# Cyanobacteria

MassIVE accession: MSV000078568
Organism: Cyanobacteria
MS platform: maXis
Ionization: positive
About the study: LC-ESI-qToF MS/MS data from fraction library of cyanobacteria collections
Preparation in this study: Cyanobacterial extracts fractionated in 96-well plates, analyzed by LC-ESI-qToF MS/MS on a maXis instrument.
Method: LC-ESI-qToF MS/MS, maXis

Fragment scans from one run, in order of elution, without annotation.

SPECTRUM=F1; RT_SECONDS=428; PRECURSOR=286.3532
    m/z (Th)      rel_int
=========================
     160.086          289
     197.086          283
     208.144          248
     215.053          312
     224.822          323
     235.204          289
     239.164          277
     264.173          335
     284.161          496
     284.328          999

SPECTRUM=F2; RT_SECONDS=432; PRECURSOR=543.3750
    m/z (Th)      rel_int
=========================
     267.037          408
     267.082          950
     391.224          732
     392.223          514
     393.184          464
     445.703          429
     465.286          535
     489.477          422
     525.281          809
     526.282          999

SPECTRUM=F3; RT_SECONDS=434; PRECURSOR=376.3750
    m/z (Th)      rel_int
=========================
     132.985          769
     231.880          634
     311.256          999
     328.190          689
     330.169          648
     333.240          945
     339.172          634
     347.164          689
     354.077          621
     357.248          634

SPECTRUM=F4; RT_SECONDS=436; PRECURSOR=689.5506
    m/z (Th)      rel_int
=========================
     124.037          322
     221.146          371
     435.245          381
     449.265          424
     480.310          999
     481.305          365
     518.012          317
     685.433          430
     686.439          623
     687.389          419

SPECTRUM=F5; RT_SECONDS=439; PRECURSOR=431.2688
    m/z (Th)      rel_int
=========================
     147.114          623
     177.097          675
     202.124          649
     211.106          636
     226.949          766
     311.291          999
     335.112          636
     358.441          662
     361.125          740
     375.299          779

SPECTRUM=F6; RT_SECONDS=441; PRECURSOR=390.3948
    m/z (Th)      rel_int
=========================
      95.083          250
     121.102          315
     163.145          358
     210.038          245
     250.250          999
     251.236          857
     251.279          254
     268.261          732
     321.208          241
     372.324          289

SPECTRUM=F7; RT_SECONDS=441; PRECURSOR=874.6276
    m/z (Th)      rel_int
=========================
     158.961          425
     162.133          425
     226.951          732
     386.254          458
     412.324          483
     413.312          558
     648.486          500
     755.443          999
     798.940          450
     812.483          425

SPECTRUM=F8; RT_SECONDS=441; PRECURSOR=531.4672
    m/z (Th)      rel_int
=========================
     140.067          964
     163.112          736
     167.068          999
     177.094          789
     216.068          806
     235.123          771
     353.148          789
     360.872          771
     393.173          982
     410.981          789

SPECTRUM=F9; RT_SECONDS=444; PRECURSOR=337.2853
    m/z (Th)      rel_int
=========================
     110.032          178
     194.123          213
     222.159          283
     251.201          160
     263.160          999
     264.164          169
     319.224          264
     319.299          131
     325.693          118
     335.225          127

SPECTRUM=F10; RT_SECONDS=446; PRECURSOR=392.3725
    m/z (Th)      rel_int
=========================
     151.097          352
     178.119          576
     221.172          999
     236.161          519
     250.177          894
     250.254          295
     251.176          357
     290.207          309
     375.306          404
     390.331          989

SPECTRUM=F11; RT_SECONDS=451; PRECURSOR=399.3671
    m/z (Th)      rel_int
=========================
     135.077          708
     204.907          690
     298.340          872
     319.218          744
     352.327          962
     361.156          799
     383.152          908
     383.339          999
     396.416          890
     397.247          908

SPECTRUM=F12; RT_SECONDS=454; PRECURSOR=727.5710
    m/z (Th)      rel_int
=========================
     105.070          666
     139.075          691
     204.798          703
     226.951          913
     445.300          654
     473.256          764
     567.278          617
     569.688          641
     600.367          678
     725.468          999

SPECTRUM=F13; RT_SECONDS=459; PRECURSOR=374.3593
    m/z (Th)      rel_int
=========================
     151.114          761
     156.039          745
     163.077          761
     190.040          729
     191.068          999
     207.086          729
     211.057          761
     300.110          777
     350.167          793
     352.667          745

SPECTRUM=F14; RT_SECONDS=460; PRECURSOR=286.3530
    m/z (Th)      rel_int
=========================
     151.109          565
     161.131          578
     187.149          999
     205.200          578
     217.075          802
     243.039          631
     267.177          697
     268.196          697
     268.294          710
     284.286          591

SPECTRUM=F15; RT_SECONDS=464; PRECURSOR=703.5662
    m/z (Th)      rel_int
=========================
     232.131          790
     288.917          288
     349.216          469
     368.870          294
     403.763          282
     431.915          277
     449.260          536
     450.264          451
     480.305          999
     492.215          322

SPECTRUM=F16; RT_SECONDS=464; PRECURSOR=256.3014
    m/z (Th)      rel_int
=========================
     110.107          701
     165.129          771
     186.183          824
     188.026          841
     217.744          999
     223.139          946
     224.157          806
     233.042          753
     237.177          824
     239.145          858

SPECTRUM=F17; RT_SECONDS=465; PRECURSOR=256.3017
    m/z (Th)      rel_int
=========================
     102.091          918
     135.077          870
     136.120          790
     161.138          693
     173.134          644
     189.045          628
     199.114          999
     213.045          628
     219.177          838
     243.011          644

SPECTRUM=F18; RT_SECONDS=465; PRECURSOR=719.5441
    m/z (Th)      rel_int
=========================
     226.944          786
     268.959          770
     291.172          770
     309.280          934
     341.297          819
     348.252          754
     414.321          999
     466.545          966
     616.680          803
     653.345          786

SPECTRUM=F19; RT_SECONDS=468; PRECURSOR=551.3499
    m/z (Th)      rel_int
=========================
     238.146          555
     373.275          512
     409.192          606
     494.258          615
     522.233          530
     533.254          751
     534.253          880
     548.272          751
     549.306          999
     551.344          828

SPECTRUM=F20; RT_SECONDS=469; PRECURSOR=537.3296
    m/z (Th)      rel_int
=========================
     260.046          304
     408.235          386
     421.205          456
     435.219          402
     437.233          348
     481.263          424
     489.799          310
     509.256          999
     510.257          527
     535.239          337

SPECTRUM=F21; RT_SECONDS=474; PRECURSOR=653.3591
    m/z (Th)      rel_int
=========================
     318.152          142
     321.187          139
     494.234          233
     498.261          147
     503.212          436
     504.202          311
     521.205          171
     552.236          595
     553.243          488
     651.388          999

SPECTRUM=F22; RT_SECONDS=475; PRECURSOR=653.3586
    m/z (Th)      rel_int
=========================
     465.223          198
     479.210          222
     493.224          214
     503.212          306
     504.215          176
     525.247          206
     552.240          975
     553.243          365
     565.197          298
     651.384          999

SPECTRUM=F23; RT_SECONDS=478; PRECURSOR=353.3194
    m/z (Th)      rel_int
=========================
     188.027          105
     249.145          999
     252.250           93
     280.111           93
     282.902          100
     321.302          110
     334.210           86
     337.164           95
     350.179          138
     351.250          321

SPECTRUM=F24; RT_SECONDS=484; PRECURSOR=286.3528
    m/z (Th)      rel_int
=========================
     109.102          157
     149.131          201
     189.160          149
     207.174          190
     220.931          168
     243.231          999
     244.232          372
     261.241          227
     284.297          175
     284.329          157

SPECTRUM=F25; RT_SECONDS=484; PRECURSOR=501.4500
    m/z (Th)      rel_int
=========================
      99.084          999
     105.071          630
     199.109          768
     226.954          738
     239.146          615
     307.219          615
     373.198          784
     430.286          784
     465.794          615
     499.354          645

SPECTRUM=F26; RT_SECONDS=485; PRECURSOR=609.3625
    m/z (Th)      rel_int
=========================
     188.111          611
     226.947          534
     265.958          572
     303.304          553
     475.221          650
     549.241          999
     550.245          786
     551.252          698
     559.234          757
     566.108          591

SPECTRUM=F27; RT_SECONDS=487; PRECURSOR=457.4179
    m/z (Th)      rel_int
=========================
     193.092          767
     273.054          946
     283.203          910
     314.231          803
     343.916          785
     377.261          857
     379.324          946
     415.695          803
     424.358          999
     455.295          839

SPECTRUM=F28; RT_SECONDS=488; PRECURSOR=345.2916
    m/z (Th)      rel_int
=========================
     151.092          732
     189.163          619
     197.148          689
     211.057          661
     221.934          661
     234.143          647
     297.680          760
     299.188          619
     311.250          647
     343.187          999

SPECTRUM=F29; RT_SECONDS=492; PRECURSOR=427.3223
    m/z (Th)      rel_int
=========================
     142.164          670
     151.009          902
     181.049          829
     217.046          682
     288.917          780
     350.115          744
     357.235          829
     391.269          817
     425.324          999
     425.395          975

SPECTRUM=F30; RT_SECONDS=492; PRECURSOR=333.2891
    m/z (Th)      rel_int
=========================
     149.063          723
     151.109          947
     173.131          723
     200.853          826
     219.218          672
     263.142          826
     291.254          672
     320.692          999
     321.683          844
     331.207          809

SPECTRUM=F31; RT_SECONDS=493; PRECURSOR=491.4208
    m/z (Th)      rel_int
=========================
     168.946          637
     201.017          637
     205.098          651
     357.231          999
     395.267          724
     427.251          912
     429.222          666
     453.252          796
     461.243          753
     489.804          666

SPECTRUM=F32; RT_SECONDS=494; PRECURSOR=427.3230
    m/z (Th)      rel_int
=========================
     153.001          346
     190.065          267
     357.237          999
     387.668          392
     391.282          551
     392.286          420
     396.293          278
     399.258          278
     425.350          284
     425.386          528

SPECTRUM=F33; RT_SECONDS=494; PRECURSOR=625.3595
    m/z (Th)      rel_int
=========================
     357.236          320
     451.209          457
     452.219          277
     465.223          390
     467.233          320
     493.210          265
     493.260          323
     494.265          259
     538.255          999
     565.243          381

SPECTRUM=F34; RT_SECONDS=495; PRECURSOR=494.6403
    m/z (Th)      rel_int
=========================
     249.120          390
     351.215          999
     353.250          429
     356.245          507
     357.239          702
     358.250          406
     424.194          390
     427.256          788
     491.348          476
     491.797          398

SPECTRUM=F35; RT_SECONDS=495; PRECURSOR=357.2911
    m/z (Th)      rel_int
=========================
     133.105          671
     159.119          765
     208.070          655
     263.129          905
     264.193          999
     278.179          765
     286.252          702
     327.074          655
     339.194          718
     355.230          749

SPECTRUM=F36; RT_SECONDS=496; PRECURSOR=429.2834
    m/z (Th)      rel_int
=========================
     133.098          244
     137.090          230
     226.952          422
     251.091          244
     301.135          333
     347.198          291
     361.299          244
     422.826          267
     427.249          999
     427.299          300

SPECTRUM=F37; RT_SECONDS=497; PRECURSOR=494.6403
    m/z (Th)      rel_int
=========================
     111.124          661
     179.102          661
     260.213          764
     288.918          881
     357.241          808
     358.247          822
     399.246          852
     429.208          999
     432.352          720
     463.344          705

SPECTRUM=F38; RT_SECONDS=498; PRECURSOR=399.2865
    m/z (Th)      rel_int
=========================
     105.067          661
     148.088          700
     169.127          674
     253.189          726
     269.207          636
     311.307          674
     319.218          739
     357.230          661
     379.289          817
     397.317          999

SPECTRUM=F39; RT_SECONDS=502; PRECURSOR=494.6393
    m/z (Th)      rel_int
=========================
     157.164          516
     237.772          406
     276.161          406
     288.917          999
     336.323          398
     349.188          432
     412.330          449
     427.257          635
     429.248          559
     492.335          406

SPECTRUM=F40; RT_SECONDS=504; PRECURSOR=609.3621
    m/z (Th)      rel_int
=========================
     477.229          885
     503.247          633
     521.246          573
     531.238          868
     532.241          551
     549.251          999
     550.247          551
     551.257          492
     559.232          972
     563.262          459

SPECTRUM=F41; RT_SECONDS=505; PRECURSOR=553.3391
    m/z (Th)      rel_int
=========================
     147.114          624
     285.085          652
     288.922          722
     349.222          597
     419.197          638
     432.266          708
     485.348          722
     550.250          791
     551.310          999
     551.356          777

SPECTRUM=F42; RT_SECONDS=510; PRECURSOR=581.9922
    m/z (Th)      rel_int
=========================
     133.070          508
     134.985          400
     135.116          391
     150.096          425
     201.127          391
     372.353          500
     525.203          433
     574.383          391
     579.356          682
     579.450          999

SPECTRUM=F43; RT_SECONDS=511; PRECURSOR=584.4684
    m/z (Th)      rel_int
=========================
     117.089          525
     144.069          514
     226.946          999
     274.187          565
     503.334          575
     575.341          505
     581.432          575
     582.425          686
     582.494          565
     582.903          615

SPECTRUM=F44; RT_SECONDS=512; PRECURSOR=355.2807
    m/z (Th)      rel_int
=========================
     220.935          999
     224.172          365
     288.923          357
     300.220          365
     312.720          428
     335.296          666
     337.894          500
     338.147          349
     346.712          349
     353.313          365

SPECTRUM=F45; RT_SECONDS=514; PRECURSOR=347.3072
    m/z (Th)      rel_int
=========================
     100.073          618
     173.134          579
     209.142          513
     215.104          539
     298.870          579
     311.293          474
     338.817          828
     345.188          408
     345.240          999

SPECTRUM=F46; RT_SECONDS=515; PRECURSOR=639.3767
    m/z (Th)      rel_int
=========================
     451.216          322
     452.212          371
     466.236          535
     492.209          380
     493.259          433
     521.255          421
     538.254          999
     547.238          405
     548.237          439
     565.239          649

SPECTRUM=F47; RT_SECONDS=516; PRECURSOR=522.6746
    m/z (Th)      rel_int
=========================
     199.126          999
     217.156          836
     230.136          786
     236.159          934
     270.318          803
     288.920          721
     308.890          754
     357.066          770
     408.224          754
     494.446          754

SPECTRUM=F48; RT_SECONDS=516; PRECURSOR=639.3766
    m/z (Th)      rel_int
=========================
     451.210          737
     465.231          398
     466.235          514
     493.260          404
     494.265          595
     503.251          367
     521.254          493
     537.251          409
     538.260          999
     565.241          668

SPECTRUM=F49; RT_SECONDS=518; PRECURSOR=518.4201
    m/z (Th)      rel_int
=========================
     177.113          389
     344.239          238
     450.854          290
     487.904          212
     507.343          221
     515.356          458
     515.389          999
     515.814          212
     516.201          320
     516.369          558

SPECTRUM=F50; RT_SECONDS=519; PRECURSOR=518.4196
    m/z (Th)      rel_int
=========================
     232.135          280
     265.158          275
     438.982          291
     461.796          328
     507.347          285
     507.846          618
     515.354          280
     515.385          539
     515.855          999
     516.368          513

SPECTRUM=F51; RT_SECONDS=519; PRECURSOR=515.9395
    m/z (Th)      rel_int
=========================
     177.107          547
     188.111          558
     191.178          698
     199.050          612
     246.855          891
     342.755          731
     358.744          526
     395.220          698
     507.351          999
     513.268          644

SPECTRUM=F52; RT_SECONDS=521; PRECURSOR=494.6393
    m/z (Th)      rel_int
=========================
     135.117          627
     169.052          510
     170.019          500
     199.134          585
     226.951          521
     242.278          659
     254.140          701
     275.246          500
     288.919          999
     402.190          659

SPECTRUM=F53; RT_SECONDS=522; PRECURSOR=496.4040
    m/z (Th)      rel_int
=========================
     226.953           68
     284.723           41
     362.924           73
     373.716           41
     493.317           41
     493.841           56
     494.565          999

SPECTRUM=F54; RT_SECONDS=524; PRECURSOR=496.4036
    m/z (Th)      rel_int
=========================
     158.974           50
     226.947           71
     289.918           42
     494.566          999

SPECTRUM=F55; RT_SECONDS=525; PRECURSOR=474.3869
    m/z (Th)      rel_int
=========================
     139.153          130
     218.086          126
     303.308          135
     393.703          123
     405.269          128
     424.141          133
     462.746          137
     469.569          185
     471.367          999
     472.364          320

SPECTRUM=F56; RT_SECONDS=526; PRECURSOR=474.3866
    m/z (Th)      rel_int
=========================
     152.020          253
     245.138          272
     265.135          281
     339.138          304
     459.523          285
     463.829          253
     464.854          262
     471.368          999
     471.815          594
     472.365          769

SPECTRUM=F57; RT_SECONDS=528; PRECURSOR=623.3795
    m/z (Th)      rel_int
=========================
     486.198          535
     487.233          530
     515.244          516
     531.236          999
     532.243          535
     549.254          699
     550.260          568
     551.262          882
     559.233          938
     605.279          431

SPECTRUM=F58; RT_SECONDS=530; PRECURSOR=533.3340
    m/z (Th)      rel_int
=========================
     313.203          190
     486.203          217
     487.199          233
     500.224          341
     505.261          172
     515.242          999
     516.244          453
     517.264          273
     518.235          200
     531.401          230

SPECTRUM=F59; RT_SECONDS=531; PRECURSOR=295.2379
    m/z (Th)      rel_int
=========================
      95.086          142
     102.055           92
     137.132           85
     158.964          130
     181.194           82
     205.183           78
     239.239          198
     257.247          999
     275.255          160
     293.214          101

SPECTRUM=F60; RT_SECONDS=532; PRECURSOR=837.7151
    m/z (Th)      rel_int
=========================
     172.862          896
     198.136          940
     208.139          838
     209.145          735
     325.202          911
     554.455          822
     579.474          779
     600.394          779
     736.492          808
     834.543          999

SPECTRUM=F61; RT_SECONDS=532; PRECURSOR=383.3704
    m/z (Th)      rel_int
=========================
     119.083          282
     188.021          313
     212.239          282
     263.004          337
     295.193          999
     296.194          466
     301.200          368
     331.215          466
     362.140          294
     369.119          503

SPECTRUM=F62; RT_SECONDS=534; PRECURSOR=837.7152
    m/z (Th)      rel_int
=========================
     226.949          698
     241.153          485
     362.924          562
     437.181          533
     539.181          591
     566.886          999
     639.367          757
     640.364          698
     674.760          543
     702.863          727

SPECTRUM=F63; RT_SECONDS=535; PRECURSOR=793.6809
    m/z (Th)      rel_int
=========================
     167.101          609
     226.952          621
     334.908          695
     339.865          621
     456.362          987
     495.555          999
     514.959          658
     579.338          621
     602.177          621
     727.482          841

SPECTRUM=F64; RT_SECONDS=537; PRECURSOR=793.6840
    m/z (Th)      rel_int
=========================
     135.043          881
     158.962          683
     183.130          697
     246.952          618
     413.225          776
     430.910          999
     440.309          605
     615.453          657
     731.380          670
     778.742          710

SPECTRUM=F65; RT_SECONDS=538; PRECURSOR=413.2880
    m/z (Th)      rel_int
=========================
     100.078          731
     227.036          731
     265.177          689
     268.271          647
     328.360          999
     363.201          746
     366.935          760
     383.257          675
     402.753          956
     411.276          787

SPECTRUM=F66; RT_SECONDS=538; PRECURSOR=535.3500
    m/z (Th)      rel_int
=========================
     433.200          329
     434.246          185
     435.254          672
     447.218          640
     448.221          350
     506.230          424
     507.274          999
     508.276          410
     516.238          195
     533.255          224

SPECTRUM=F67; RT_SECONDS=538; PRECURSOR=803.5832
    m/z (Th)      rel_int
=========================
     175.077           99
     177.028           85
     226.946           81
     321.094           98
     413.225          999
     414.228          234
     415.221          114
     646.360           85
     673.515           83
     800.581          104

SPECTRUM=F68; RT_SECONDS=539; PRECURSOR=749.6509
    m/z (Th)      rel_int
=========================
     134.025          393
     149.054          486
     160.062          373
     293.207          999
     294.214          426
     310.238          493
     504.441          433
     653.310          419
     730.514          393
     747.419          473

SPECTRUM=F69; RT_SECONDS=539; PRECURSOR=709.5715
    m/z (Th)      rel_int
=========================
     291.162          999
     371.164          979
     415.233          901
     425.347          921
     452.392          861
     519.218          861
     561.247          861
     566.175          940
     570.131          979
     688.436          979

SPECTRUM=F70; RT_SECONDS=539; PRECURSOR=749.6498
    m/z (Th)      rel_int
=========================
     149.054          409
     173.049          409
     265.220          626
     292.227          409
     293.210          999
     310.232          654
     328.248          527
     346.260          545
     441.256          427
     730.517          563

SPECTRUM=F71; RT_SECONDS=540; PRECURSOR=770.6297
    m/z (Th)      rel_int
=========================
     580.443          391
     581.462          375
     622.473          290
     641.490          273
     681.498          999
     682.508          385
     736.481          277
     753.490          334
     754.494          300
     767.509          256

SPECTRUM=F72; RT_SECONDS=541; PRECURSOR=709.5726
    m/z (Th)      rel_int
=========================
     667.413          999
     668.426          307
     706.512          497

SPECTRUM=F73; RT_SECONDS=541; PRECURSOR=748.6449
    m/z (Th)      rel_int
=========================
     142.051          369
     149.055          720
     292.229          767
     293.208          877
     310.241          401
     311.241          426
     328.247          999
     346.257          433
     494.349          383
     730.522          641

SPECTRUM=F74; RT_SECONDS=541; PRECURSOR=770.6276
    m/z (Th)      rel_int
=========================
     580.451          280
     622.466          284
     640.473          304
     641.476          269
     681.503          999
     691.493          338
     697.491          465
     735.468          442
     736.479          369
     753.486          392

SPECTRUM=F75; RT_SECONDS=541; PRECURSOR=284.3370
    m/z (Th)      rel_int
=========================
     107.089          678
     135.115          571
     151.148          642
     157.122          999
     165.869          583
     171.142          631
     247.240          856
     265.250          939
     268.301          583
     282.284          666

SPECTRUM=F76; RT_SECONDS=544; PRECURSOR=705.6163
    m/z (Th)      rel_int
=========================
     226.948          554
     303.179          437
     357.290          379
     414.139          503
     430.904          503
     431.902          386
     507.321          401
     667.413          999
     702.488          510
     703.485          649

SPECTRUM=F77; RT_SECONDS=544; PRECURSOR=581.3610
    m/z (Th)      rel_int
=========================
     175.038          666
     243.176          644
     347.180          555
     360.295          566
     449.308          555
     462.266          722
     503.251          644
     537.288          810
     549.254          999
     550.255          788

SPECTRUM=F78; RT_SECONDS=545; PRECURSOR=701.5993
    m/z (Th)      rel_int
=========================
     111.118          637
     127.034          768
     158.962          710
     430.912          999
     451.293          623
     516.253          666
     635.117          695
     666.444          666
     699.484          970
     699.530          666

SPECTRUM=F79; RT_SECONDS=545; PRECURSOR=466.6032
    m/z (Th)      rel_int
=========================
     103.051          914
     203.023          813
     265.953          846
     323.231          829
     336.179          779
     336.233          846
     345.114          948
     389.203          846
     411.241          999
     464.782          948

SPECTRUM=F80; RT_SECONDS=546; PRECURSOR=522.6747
    m/z (Th)      rel_int
=========================
     184.894          599
     286.162          559
     334.273          652
     345.129          640
     371.161          706
     458.675          613
     520.322          599
     520.390          746
     520.472          626
     520.575          999

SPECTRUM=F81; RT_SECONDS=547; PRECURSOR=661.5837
    m/z (Th)      rel_int
=========================
     198.007          785
     221.112          749
     237.064          981
     277.138          803
     287.912          785
     297.170          785
     341.155          963
     427.262          785
     481.355          999
     659.435          767

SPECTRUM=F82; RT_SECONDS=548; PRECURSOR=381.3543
    m/z (Th)      rel_int
=========================
     109.100          765
     127.117          812
     174.932          702
     205.067          890
     267.259          843
     295.201          999
     297.283          765
     312.231          874
     331.219          780
     379.228          749

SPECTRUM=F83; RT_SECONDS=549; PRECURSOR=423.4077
    m/z (Th)      rel_int
=========================
      47.048          164
     288.924          209
     293.235          228
     336.718          206
     351.227          167
     375.186          215
     380.389          999
     406.777          180
     421.228          202
     421.261          235

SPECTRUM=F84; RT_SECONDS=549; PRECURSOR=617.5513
    m/z (Th)      rel_int
=========================
     162.050          714
     168.060          746
     187.111          825
     206.063          730
     341.163          761
     363.251          714
     408.284          777
     498.196          999
     578.311          793
     602.785          714

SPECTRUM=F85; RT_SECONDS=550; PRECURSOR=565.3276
    m/z (Th)      rel_int
=========================
     158.963          836
     420.222          456
     454.228          517
     475.247          646
     492.219          537
     493.260          632
     503.245          999
     504.246          456
     521.248          911
     537.248          592

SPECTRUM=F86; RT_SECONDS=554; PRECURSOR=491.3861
    m/z (Th)      rel_int
=========================
     150.955          500
     158.966          695
     167.921          543
     172.856          543
     185.131          597
     243.303          510
     288.921          999
     381.300          575
     447.340          554
     488.308          575

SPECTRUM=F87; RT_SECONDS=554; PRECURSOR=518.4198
    m/z (Th)      rel_int
=========================
     106.073          548
     179.142          573
     270.322          841
     276.084          999
     279.824          694
     281.208          536
     314.284          560
     352.723          524
     451.208          634
     457.857          548

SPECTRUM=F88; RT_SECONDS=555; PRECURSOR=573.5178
    m/z (Th)      rel_int
=========================
     147.114          785
     221.131          892
     236.201          821
     419.136          892
     437.150          785
     437.883          999
     474.194          821
     504.340          999
     528.488          892
     571.314          785

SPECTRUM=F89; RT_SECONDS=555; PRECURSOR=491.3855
    m/z (Th)      rel_int
=========================
     217.108          693
     242.888          757
     270.314          693
     354.250          661
     356.892          838
     383.176          709
     424.898          741
     452.998          999
     472.389          644
     489.651          757

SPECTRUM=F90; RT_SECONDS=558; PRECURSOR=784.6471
    m/z (Th)      rel_int
=========================
     594.467          458
     595.469          437
     623.470          316
     636.474          597
     654.493          398
     695.516          999
     696.517          549
     752.492          523
     767.498          450
     768.490          398

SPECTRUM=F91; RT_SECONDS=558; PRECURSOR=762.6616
    m/z (Th)      rel_int
=========================
     149.055          200
     275.200          312
     292.224          312
     293.212          999
     294.219          203
     310.240          318
     328.248          315
     346.258          532
     744.535          435
     745.540          238

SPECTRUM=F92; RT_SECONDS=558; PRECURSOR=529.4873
    m/z (Th)      rel_int
=========================
     109.101          687
     144.928          780
     226.946          733
     275.210          718
     319.211          733
     431.443          827
     506.223          671
     509.315          936
     515.348          671
     527.370          999

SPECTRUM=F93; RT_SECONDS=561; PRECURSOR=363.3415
    m/z (Th)      rel_int
=========================
     149.020          881
     150.032          199
     158.965          999
     206.966          183
     226.948          702
     247.133          214
     293.210          176
     321.198          187
     323.083          230
     361.230          347

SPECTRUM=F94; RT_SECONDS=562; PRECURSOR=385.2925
    m/z (Th)      rel_int
=========================
     107.085          396
     315.215          448
     320.702          363
     332.654          350
     354.725          370
     373.182          357
     382.437          493
     383.212          357
     383.280          999
     383.444          486

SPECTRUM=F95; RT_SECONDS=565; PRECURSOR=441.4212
    m/z (Th)      rel_int
=========================
     201.084          519
     213.196          559
     255.213          529
     339.146          509
     345.172          529
     399.193          549
     400.749          999
     409.753          549
     438.243          859
     439.263          589

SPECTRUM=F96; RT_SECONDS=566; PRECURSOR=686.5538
    m/z (Th)      rel_int
=========================
     132.992          596
     173.133          565
     248.210          596
     585.793          596
     610.006          605
     668.097          686
     683.320          575
     683.429          767
     683.985          858
     684.478          999

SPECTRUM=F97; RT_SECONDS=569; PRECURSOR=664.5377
    m/z (Th)      rel_int
=========================
     106.070          262
     172.992          267
     217.084          277
     252.885          272
     624.279          348
     653.441          348
     661.457          494
     661.954          671
     662.452          999
     662.955          293

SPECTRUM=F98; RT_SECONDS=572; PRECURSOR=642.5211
    m/z (Th)      rel_int
=========================
     123.081          291
     197.987          271
     309.203          307
     509.231          307
     516.342          307
     639.405          463
     639.945          999
     640.397          349
     640.438          609
     640.951          328

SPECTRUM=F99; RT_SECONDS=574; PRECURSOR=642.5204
    m/z (Th)      rel_int
=========================
     129.053          610
     166.089          489
     432.749          355
     445.237          416
     510.255          375
     563.398          402
     631.949          402
     639.410          550
     639.943          838
     640.446          999

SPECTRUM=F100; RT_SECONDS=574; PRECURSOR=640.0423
    m/z (Th)      rel_int
=========================
     142.060          901
     230.029          940
     235.128          999
     448.510          960
     483.359          901
     535.380          999
     600.221          920
     622.957          901
     632.461          999
     638.417          940
